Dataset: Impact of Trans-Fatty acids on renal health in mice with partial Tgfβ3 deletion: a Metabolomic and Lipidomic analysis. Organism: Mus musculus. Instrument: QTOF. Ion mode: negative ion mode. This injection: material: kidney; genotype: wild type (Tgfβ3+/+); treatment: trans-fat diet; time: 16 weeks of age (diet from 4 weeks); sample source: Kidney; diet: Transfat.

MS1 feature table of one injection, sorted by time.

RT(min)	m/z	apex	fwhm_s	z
28.44	225.915	1.2e3	33	-
28.44	752.725	1.2e3	8	-
28.46	144.870	1.8e3	482	-
28.46	239.947	1.3e3	20	-
28.46	233.946	1.1e3	17	-
28.48	465.919	1.5e3	287	-
28.48	318.890	1.2e3	31	-
28.49	297.827	1.2e3	17	-
28.51	98.939	1.3e3	73	-
28.51	433.978	1.2e3	64	-
28.51	255.941	1.2e3	67	-
28.51	169.928	1.1e3	7	-
28.53	299.935	3.0e3	296	-
28.53	730.050	1.6e3	305	-
28.53	166.921	1.4e3	8	-
28.53	236.929	1.2e3	6	-
28.54	232.892	1.7e3	91	-
28.54	221.025	1.1e3	6	-
28.54	321.941	1.1e3	10	-
28.58	148.940	1.5e3	54	-
28.58	726.098	1.3e3	320	-
28.58	148.956	1.2e3	11	-
28.59	201.891	1.0e3	6	-
28.61	294.876	1.3e3	14	-
28.61	126.936	1.3e3	11	-
28.61	376.947	1.3e3	14	-
28.61	84.939	1.2e3	64	-
28.63	323.888	1.4e3	26	-
28.63	484.808	1.2e3	27	-
28.63	96.939	1.1e3	7	-
28.63	328.843	1.1e3	9	-
28.66	452.848	1.2e3	84	-
28.66	151.891	1.1e3	5	-
28.68	170.871	2.3e3	681	-
28.68	458.860	1.1e3	19	-
28.68	444.977	1.0e3	9	-
28.71	123.005	1.8e3	292	-
28.71	134.988	1.1e3	16	-
28.73	68.996	1.5e3	110	-
28.73	534.809	1.1e3	21	-
